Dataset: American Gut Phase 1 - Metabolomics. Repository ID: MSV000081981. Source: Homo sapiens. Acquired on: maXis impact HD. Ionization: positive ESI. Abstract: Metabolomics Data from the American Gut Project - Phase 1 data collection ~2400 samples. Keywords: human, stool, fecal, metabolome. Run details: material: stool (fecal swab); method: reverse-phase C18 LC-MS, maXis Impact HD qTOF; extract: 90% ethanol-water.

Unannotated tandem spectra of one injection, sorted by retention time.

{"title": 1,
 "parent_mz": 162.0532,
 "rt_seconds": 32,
 "peaks": [[88.0206, 6], [90.0385, 8], [100.0737, 27], [101.0721, 6], [115.0620, 8], [116.0505, 15], [120.0269, 9], [121.0247, 9], [122.0578, 7], [129.0348, 9], [130.0745, 6], [132.9582, 6], [138.9887, 8], [143.0715, 7], [144.0475, 13], [145.0465, 6], [145.0664, 4], [162.0541, 100]]}

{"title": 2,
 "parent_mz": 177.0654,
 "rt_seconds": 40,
 "peaks": [[94.0617, 6], [100.0747, 3], [117.0583, 4], [119.0505, 10], [122.9757, 5], [123.0137, 7], [132.0599, 4], [133.0710, 5], [160.0933, 5], [167.9894, 5], [177.0656, 100]]}

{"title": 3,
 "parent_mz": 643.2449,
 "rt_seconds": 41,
 "peaks": [[151.0177, 10], [203.0256, 9], [232.1122, 10], [243.0807, 7], [244.0446, 12], [299.1136, 10], [300.0806, 8], [319.0416, 7], [337.0659, 9], [339.1775, 14], [358.9985, 12], [379.1034, 9], [474.5743, 8], [476.0674, 10], [583.2211, 11], [596.1707, 8], [628.2487, 13], [643.2434, 100]]}

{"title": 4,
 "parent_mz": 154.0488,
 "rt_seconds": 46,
 "peaks": [[80.0517, 9], [97.0628, 6], [110.0672, 9], [113.9382, 5], [126.0908, 6], [136.0800, 11], [154.0474, 100]]}

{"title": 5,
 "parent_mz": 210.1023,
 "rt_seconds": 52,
 "peaks": [[77.0441, 6], [77.0605, 7], [87.0424, 43], [103.0377, 100], [103.0739, 24], [107.0656, 27], [115.0874, 14], [133.0799, 8], [140.0742, 7], [147.0440, 7], [147.0919, 7], [151.0945, 6], [163.0957, 97], [164.0226, 7], [165.0710, 7], [175.1095, 8], [191.0899, 23], [195.1238, 35]]}

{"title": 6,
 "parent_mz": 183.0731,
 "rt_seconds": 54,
 "peaks": [[89.0610, 11], [97.9666, 24], [109.0247, 8], [137.0719, 11], [140.0673, 58], [141.9520, 7], [158.0741, 8], [159.9671, 39], [166.0481, 7], [166.0927, 9], [177.9866, 20], [181.0269, 8], [183.0753, 100]]}

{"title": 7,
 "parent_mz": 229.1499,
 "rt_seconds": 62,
 "peaks": [[88.0438, 22], [138.0353, 21], [149.0588, 19], [154.0198, 18], [159.9616, 17], [163.0015, 13], [170.0206, 15], [171.1077, 24], [186.0079, 16], [214.0502, 14], [222.1167, 15], [229.1529, 100]]}

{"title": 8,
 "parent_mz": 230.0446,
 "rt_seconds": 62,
 "peaks": [[90.9963, 10], [136.1371, 11], [156.0713, 15], [164.0242, 13], [171.0775, 16], [179.0443, 14], [182.9924, 20], [183.1450, 15], [201.0101, 13], [203.9988, 12], [213.1251, 14], [230.0449, 100]]}

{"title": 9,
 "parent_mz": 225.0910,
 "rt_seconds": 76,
 "peaks": [[119.0478, 23], [123.0431, 13], [127.9802, 8], [136.0770, 100], [137.0689, 19], [153.0553, 9], [159.9661, 10], [160.1109, 15], [164.0316, 9], [165.0543, 55], [178.1240, 17], [180.0889, 12], [182.0789, 43], [183.0789, 10], [197.0092, 8], [202.9632, 8], [203.0646, 18], [210.9467, 11]]}

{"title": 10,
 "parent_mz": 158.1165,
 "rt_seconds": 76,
 "peaks": [[86.0607, 19], [98.0942, 10], [106.9913, 12], [115.9548, 7], [116.9768, 4], [122.0872, 7], [125.0038, 20], [128.9486, 12], [140.1074, 18], [158.1185, 100]]}

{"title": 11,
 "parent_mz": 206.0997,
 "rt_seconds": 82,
 "peaks": [[130.0614, 7], [132.0792, 6], [142.0638, 4], [143.9033, 5], [144.0776, 7], [146.0589, 42], [163.9411, 5], [176.9869, 5], [188.0693, 100], [189.0712, 4]]}

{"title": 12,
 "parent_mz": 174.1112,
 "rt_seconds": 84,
 "peaks": [[100.0745, 100], [123.0426, 5], [128.0381, 4], [142.0835, 5], [150.0103, 5], [174.1142, 29]]}

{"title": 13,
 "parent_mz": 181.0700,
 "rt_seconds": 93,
 "peaks": [[84.9589, 4], [110.0155, 5], [110.0711, 6], [124.0501, 14], [139.9503, 6], [139.9892, 4], [142.0622, 6], [142.9964, 5], [157.9701, 8], [163.0667, 7], [165.0425, 4], [167.0303, 5], [181.0710, 100]]}

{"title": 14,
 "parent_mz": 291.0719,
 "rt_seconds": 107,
 "peaks": [[115.0092, 11], [120.0416, 7], [131.0794, 9], [151.0221, 10], [159.0336, 10], [159.0713, 8], [167.0224, 8], [173.1281, 10], [177.0421, 27], [179.0055, 10], [182.0811, 8], [203.0297, 8], [206.1112, 9], [221.0711, 18], [244.0063, 8], [245.1001, 10], [265.0980, 9], [289.0876, 100]]}

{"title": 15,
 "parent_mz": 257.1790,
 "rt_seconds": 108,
 "peaks": [[89.0587, 20], [133.0850, 23], [151.0959, 4], [177.1122, 7], [239.1478, 100], [240.1520, 9]]}

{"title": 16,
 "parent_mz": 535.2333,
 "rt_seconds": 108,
 "peaks": [[127.0903, 5], [131.0328, 6], [166.0548, 5], [184.0573, 4], [261.1318, 22], [286.1792, 5], [297.0919, 100], [298.0951, 13], [298.1731, 5], [299.0939, 5], [315.1065, 7], [489.1875, 4], [490.1971, 5], [501.6503, 5], [535.2347, 5]]}

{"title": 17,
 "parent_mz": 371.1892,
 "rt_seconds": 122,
 "peaks": [[110.0699, 8], [116.0688, 18], [127.0853, 11], [154.0813, 19], [173.0880, 8], [180.9819, 7], [188.1235, 6], [189.0171, 6], [197.0482, 6], [197.0897, 100], [198.0933, 13], [254.1100, 13], [275.0222, 6], [283.1363, 7], [288.9993, 6], [329.1833, 7], [361.1239, 7], [371.1899, 14]]}

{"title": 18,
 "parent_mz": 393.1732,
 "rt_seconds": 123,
 "peaks": [[87.0422, 6], [101.0577, 6], [107.0503, 5], [140.0756, 6], [149.0251, 6], [175.1187, 12], [199.0618, 5], [233.0322, 5], [237.0807, 5], [247.1498, 7], [261.1444, 5], [303.1678, 5], [305.0275, 5], [305.1608, 9], [309.1940, 6], [375.1460, 6], [391.1592, 22], [393.1742, 100]]}

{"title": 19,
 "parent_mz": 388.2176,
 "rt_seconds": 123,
 "peaks": [[116.0692, 20], [158.0274, 10], [159.0414, 11], [183.0846, 10], [192.0603, 11], [215.0896, 11], [230.1388, 9], [235.1199, 9], [239.1472, 100], [240.1443, 11], [249.0788, 30], [253.0978, 9], [297.1516, 11], [299.1707, 14], [351.1512, 17], [355.1551, 11], [373.1601, 16], [379.1867, 10]]}

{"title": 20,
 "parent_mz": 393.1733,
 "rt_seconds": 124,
 "peaks": [[101.0583, 10], [110.0576, 11], [137.0273, 10], [137.1089, 11], [145.0730, 10], [147.0691, 10], [166.0830, 10], [177.1238, 11], [198.9700, 11], [201.0757, 9], [244.0554, 10], [251.0243, 11], [292.1547, 12], [344.2189, 10], [373.1981, 11], [374.1186, 9], [391.1615, 16], [393.1717, 100]]}

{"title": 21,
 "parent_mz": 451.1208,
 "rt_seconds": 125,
 "peaks": [[95.0516, 10], [98.0266, 10], [130.0896, 9], [138.0549, 9], [171.0094, 11], [187.0225, 10], [188.0701, 13], [242.1705, 12], [252.0833, 12], [276.1037, 10], [331.1703, 24], [332.1892, 9], [333.1390, 10], [361.0943, 11], [369.1689, 10], [379.1132, 9], [405.2131, 9], [451.1198, 100]]}

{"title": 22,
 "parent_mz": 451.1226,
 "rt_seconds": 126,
 "peaks": [[95.0501, 5], [136.0740, 7], [147.0722, 4], [161.0584, 4], [169.0735, 4], [173.0741, 4], [177.0601, 5], [203.0539, 5], [212.0276, 4], [230.9296, 4], [275.0831, 4], [331.1716, 18], [371.1726, 7], [387.1574, 4], [388.1806, 5], [432.1223, 4], [448.1997, 4], [451.1215, 100]]}

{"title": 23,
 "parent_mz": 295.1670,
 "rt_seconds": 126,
 "peaks": [[86.0945, 6], [96.0854, 10], [108.0420, 7], [109.0996, 7], [132.1023, 14], [136.0746, 100], [159.0939, 9], [167.0485, 6], [169.0752, 7], [189.0905, 7], [193.9484, 7], [200.1076, 8], [214.9066, 6], [245.0820, 8], [254.0345, 7], [257.0574, 7], [281.1401, 8], [293.1745, 6]]}

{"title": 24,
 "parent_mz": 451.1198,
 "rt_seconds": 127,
 "peaks": [[109.0279, 3], [218.0892, 3], [241.1084, 3], [246.0626, 3], [275.0906, 3], [277.0900, 3], [281.1037, 3], [290.2039, 3], [321.1219, 4], [327.1415, 3], [331.1713, 11], [332.1786, 4], [352.1465, 4], [391.1015, 3], [393.9774, 3], [414.1939, 4], [449.2171, 4], [451.1203, 100]]}

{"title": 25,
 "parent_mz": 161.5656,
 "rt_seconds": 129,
 "peaks": [[90.9074, 5], [100.9898, 23], [104.0292, 8], [114.0364, 7], [117.0371, 6], [118.9995, 8], [126.0442, 34], [128.0409, 13], [134.9926, 9], [135.0492, 21], [137.0071, 5], [139.0514, 100], [139.1753, 6], [139.9797, 8], [140.0551, 6], [145.0165, 6], [148.0562, 57], [149.9580, 10]]}

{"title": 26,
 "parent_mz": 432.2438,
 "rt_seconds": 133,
 "peaks": [[89.0580, 16], [133.0968, 6], [134.0862, 8], [177.1097, 7], [182.0821, 8], [187.0996, 7], [219.1528, 5], [221.1318, 6], [229.1530, 13], [230.1533, 7], [283.1749, 100], [284.1830, 16], [299.1443, 9], [334.1981, 6], [342.1998, 7], [417.1824, 20], [430.1722, 5], [432.2411, 35]]}

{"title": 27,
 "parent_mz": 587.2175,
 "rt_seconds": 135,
 "peaks": [[183.0302, 7], [205.0631, 7], [227.1003, 39], [249.0994, 7], [251.0914, 13], [252.1327, 7], [337.1376, 8], [338.1024, 10], [361.0975, 13], [383.1049, 45], [388.1938, 8], [399.0591, 9], [402.1212, 11], [412.1934, 11], [419.6550, 8], [469.0777, 9], [556.7177, 9], [587.2180, 100]]}

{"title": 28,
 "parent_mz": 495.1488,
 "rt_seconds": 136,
 "peaks": [[140.0632, 3], [144.0663, 4], [150.0537, 4], [154.0536, 3], [176.1507, 3], [187.0922, 3], [251.0948, 5], [267.1358, 4], [274.1150, 3], [283.1203, 4], [315.0551, 3], [341.1854, 3], [367.1502, 3], [374.7700, 3], [375.2006, 13], [390.9048, 3], [493.2289, 4], [495.1488, 100]]}

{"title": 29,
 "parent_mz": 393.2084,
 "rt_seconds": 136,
 "peaks": [[137.0627, 13], [161.0490, 15], [205.0573, 13], [217.0437, 11], [219.0799, 11], [234.1105, 10], [236.1340, 10], [239.0941, 10], [240.1560, 11], [247.0878, 10], [296.9696, 11], [302.1143, 15], [313.9506, 10], [347.1201, 10], [347.1663, 19], [381.2012, 11], [391.2000, 10], [393.2091, 100]]}

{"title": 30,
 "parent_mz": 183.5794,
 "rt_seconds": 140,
 "peaks": [[126.0440, 16], [139.0515, 35], [145.0149, 14], [148.0543, 24], [161.0638, 100], [162.0630, 6], [163.0260, 16], [181.0362, 14]]}

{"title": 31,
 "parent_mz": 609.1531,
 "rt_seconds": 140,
 "peaks": [[221.0362, 9], [281.0827, 8], [361.1378, 9], [471.1399, 22], [472.1377, 8], [499.1313, 40], [515.1573, 8], [517.1419, 13], [527.1274, 17], [543.1358, 10], [544.1326, 10], [545.1337, 58], [546.1365, 30], [547.1404, 14], [563.1428, 26], [564.1541, 10], [607.1567, 16], [609.1497, 100]]}

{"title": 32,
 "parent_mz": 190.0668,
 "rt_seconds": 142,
 "peaks": [[90.9755, 4], [114.9677, 2], [126.0442, 3], [133.0136, 5], [139.0483, 7], [144.0426, 41], [145.0493, 2], [147.0531, 2], [148.0550, 14], [155.0500, 3], [161.0129, 7], [161.0654, 32], [168.0613, 6], [169.0532, 3], [170.0100, 3], [181.0405, 6], [182.0455, 3], [190.0673, 100]]}

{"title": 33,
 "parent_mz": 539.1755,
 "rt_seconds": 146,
 "peaks": [[95.0496, 4], [213.1254, 5], [228.1219, 3], [243.0889, 6], [254.1190, 3], [351.1451, 2], [357.1138, 3], [377.1425, 3], [419.2249, 11], [424.1942, 3], [437.2321, 7], [438.2473, 7], [439.2409, 5], [523.2623, 4], [524.2441, 3], [537.1451, 5], [537.2244, 6], [539.1773, 100]]}

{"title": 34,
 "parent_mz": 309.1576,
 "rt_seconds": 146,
 "peaks": [[151.0369, 11], [156.0385, 9], [173.0538, 8], [175.1013, 8], [181.0441, 17], [184.0665, 9], [184.0924, 10], [211.0853, 8], [221.0893, 8], [225.0727, 22], [231.0630, 11], [232.1098, 9], [235.0752, 8], [251.0932, 10], [260.0709, 8], [275.0946, 20], [280.1215, 35], [309.1594, 100]]}

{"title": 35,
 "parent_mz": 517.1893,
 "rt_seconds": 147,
 "peaks": [[89.0617, 12], [133.0843, 29], [170.1359, 11], [190.9648, 11], [231.0782, 18], [244.0904, 11], [291.1603, 10], [299.1783, 11], [341.0459, 13], [344.1461, 12], [371.2271, 64], [415.2635, 12], [437.1861, 11], [437.2370, 100], [476.3875, 12], [514.2146, 13], [515.2198, 16], [515.2475, 19]]}

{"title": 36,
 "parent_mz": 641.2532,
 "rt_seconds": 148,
 "peaks": [[89.0585, 17], [133.0848, 24], [134.0896, 4], [156.0114, 11], [177.1112, 10], [271.0315, 12], [371.2271, 100], [372.2304, 11]]}

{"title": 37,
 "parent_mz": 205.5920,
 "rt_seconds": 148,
 "peaks": [[89.0615, 5], [117.0360, 5], [124.9934, 4], [126.0423, 11], [137.0140, 5], [139.0518, 39], [145.0191, 4], [148.0577, 9], [161.0645, 58], [163.0238, 14], [181.0398, 8], [183.0772, 100], [184.0795, 6], [189.0432, 9], [196.0861, 5]]}

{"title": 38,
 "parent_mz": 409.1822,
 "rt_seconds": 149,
 "peaks": [[349.1832, 15], [407.1890, 100], [409.1838, 38]]}

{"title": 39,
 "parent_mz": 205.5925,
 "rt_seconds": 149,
 "peaks": [[126.0447, 11], [139.0515, 21], [145.0173, 16], [148.0573, 18], [160.0560, 6], [161.0640, 62], [163.0254, 20], [181.0368, 11], [182.0086, 4], [183.0777, 100], [184.0840, 7], [187.0275, 5], [189.0415, 12]]}

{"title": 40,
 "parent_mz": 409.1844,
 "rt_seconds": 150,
 "peaks": [[349.1822, 13], [407.1881, 100], [409.1868, 9]]}

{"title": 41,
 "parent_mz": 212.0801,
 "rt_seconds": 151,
 "peaks": [[130.0471, 4], [133.1034, 4], [139.0486, 5], [140.0525, 3], [140.1463, 4], [145.0159, 3], [148.0567, 8], [151.1090, 6], [155.0660, 3], [161.0649, 33], [174.0689, 3], [181.0381, 7], [183.0762, 28], [193.1252, 4], [195.1288, 4], [207.0523, 4], [209.0664, 3], [212.0817, 100]]}

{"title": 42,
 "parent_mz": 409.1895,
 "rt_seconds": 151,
 "peaks": [[349.1820, 11], [407.1884, 100], [409.1898, 6]]}

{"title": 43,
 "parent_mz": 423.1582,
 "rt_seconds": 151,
 "peaks": [[363.1616, 24], [421.1688, 100], [423.1569, 23]]}

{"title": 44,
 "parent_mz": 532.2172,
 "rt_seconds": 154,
 "peaks": [[231.0654, 8], [237.0931, 5], [261.0700, 4], [265.0857, 5], [275.0930, 11], [294.0845, 5], [297.1133, 6], [298.1148, 4], [325.1097, 6], [327.0914, 4], [342.1073, 4], [473.1446, 97], [474.1493, 22], [475.1568, 4], [532.2156, 100]]}

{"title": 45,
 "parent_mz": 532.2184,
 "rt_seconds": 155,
 "peaks": [[231.0673, 4], [275.0912, 15], [297.1110, 5], [342.1115, 9], [473.1442, 100], [474.1490, 26], [475.1509, 7], [532.2167, 83]]}

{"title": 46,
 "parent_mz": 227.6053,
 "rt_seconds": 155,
 "peaks": [[100.9900, 5], [139.0528, 6], [145.0150, 24], [148.0577, 10], [161.0646, 61], [162.0911, 5], [163.0281, 19], [174.0683, 5], [180.1008, 18], [181.0356, 8], [183.0780, 62], [189.0422, 18], [196.0851, 5], [205.0909, 100], [207.0531, 35], [208.0568, 4], [208.0975, 8], [225.0647, 11]]}

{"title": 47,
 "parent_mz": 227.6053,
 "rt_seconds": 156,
 "peaks": [[126.0430, 9], [139.0508, 8], [145.0158, 15], [161.0637, 48], [163.0279, 23], [174.0701, 8], [181.0397, 11], [183.0783, 36], [189.0420, 23], [205.0909, 100], [206.0939, 5], [207.0541, 30], [208.0996, 4], [225.0650, 5]]}

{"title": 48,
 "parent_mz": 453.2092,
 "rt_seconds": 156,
 "peaks": [[393.2100, 14], [451.2158, 100], [453.2103, 83]]}

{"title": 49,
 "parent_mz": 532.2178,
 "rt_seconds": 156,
 "peaks": [[231.0666, 7], [265.0851, 5], [275.0524, 4], [275.0904, 11], [297.1125, 8], [325.1025, 7], [327.0832, 4], [342.1097, 6], [473.1447, 87], [474.1462, 27], [475.1498, 4], [532.2170, 100]]}

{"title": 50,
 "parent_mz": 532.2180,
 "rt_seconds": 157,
 "peaks": [[231.0658, 9], [250.0591, 4], [265.0859, 5], [275.0899, 13], [282.0841, 5], [297.1117, 10], [325.1054, 5], [342.1090, 10], [473.1454, 100], [474.1458, 25], [475.1506, 4], [532.2181, 85]]}

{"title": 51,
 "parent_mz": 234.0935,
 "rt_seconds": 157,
 "peaks": [[120.0231, 4], [135.0446, 5], [139.0338, 3], [139.0541, 4], [147.0130, 4], [147.0365, 6], [148.0575, 6], [161.0630, 26], [168.0521, 5], [181.0358, 5], [182.0520, 3], [183.0770, 17], [196.0832, 9], [202.7816, 3], [205.0895, 14], [212.0741, 3], [219.0285, 5], [234.0929, 100]]}

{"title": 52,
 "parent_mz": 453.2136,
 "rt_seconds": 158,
 "peaks": [[393.2093, 11], [451.2150, 100], [453.2137, 8]]}

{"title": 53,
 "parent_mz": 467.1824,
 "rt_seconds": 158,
 "peaks": [[407.1867, 17], [465.1930, 100], [467.1846, 47]]}

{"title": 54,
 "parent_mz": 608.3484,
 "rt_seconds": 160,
 "peaks": [[89.0591, 22], [133.0844, 20], [134.0889, 5], [177.1104, 14], [178.1178, 4], [221.1389, 4], [229.1144, 3], [327.2025, 3], [383.7106, 3], [410.4154, 3], [437.1640, 3], [459.2769, 60], [460.2867, 7], [461.2872, 3], [525.3074, 3], [593.2896, 5], [605.2972, 5], [608.3485, 100]]}

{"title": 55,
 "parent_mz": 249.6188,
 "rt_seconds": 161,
 "peaks": [[139.0515, 5], [145.0173, 20], [148.0536, 6], [161.0642, 40], [163.0259, 19], [174.0732, 6], [181.0377, 15], [183.0780, 26], [189.0428, 34], [196.0848, 11], [205.0907, 39], [207.0533, 39], [218.1011, 7], [225.0604, 6], [227.1040, 100], [228.1049, 12], [231.0547, 7], [233.0685, 27]]}

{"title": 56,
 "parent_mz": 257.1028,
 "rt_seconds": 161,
 "peaks": [[134.9574, 9], [146.0383, 16], [147.0361, 45], [160.0432, 41], [177.9986, 9], [178.9987, 33], [181.1402, 9], [182.0616, 17], [204.0723, 31], [207.0113, 12], [215.0584, 9], [234.0910, 9], [235.0853, 20], [237.7477, 12], [240.1474, 9], [248.0280, 8], [249.0435, 16], [257.1035, 100]]}

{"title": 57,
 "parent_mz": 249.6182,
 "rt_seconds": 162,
 "peaks": [[89.0581, 6], [126.0437, 5], [139.0510, 11], [145.0164, 18], [161.0656, 35], [163.0272, 22], [174.0744, 5], [181.0365, 12], [183.0772, 31], [189.0420, 17], [196.0836, 7], [205.0905, 56], [207.0526, 49], [225.0619, 8], [227.1031, 100], [228.1024, 5], [233.0689, 25]]}

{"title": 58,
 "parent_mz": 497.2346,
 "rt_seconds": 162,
 "peaks": [[249.1192, 4], [437.2341, 6], [494.2776, 2], [495.2400, 31], [497.2353, 100]]}

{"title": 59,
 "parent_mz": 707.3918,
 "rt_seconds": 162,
 "peaks": [[249.1169, 100], [250.1164, 6], [277.0906, 4], [478.2558, 13], [478.7520, 9], [497.2206, 12], [704.3150, 7]]}

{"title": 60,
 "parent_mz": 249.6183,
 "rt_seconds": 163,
 "peaks": [[89.0576, 5], [145.0154, 16], [148.0565, 6], [161.0643, 27], [163.0259, 29], [174.0732, 10], [181.0388, 13], [183.0766, 21], [189.0420, 29], [196.0853, 14], [205.0910, 35], [206.0939, 6], [207.0547, 44], [218.0972, 8], [225.0635, 10], [227.1046, 100], [228.1082, 6], [233.0705, 37]]}
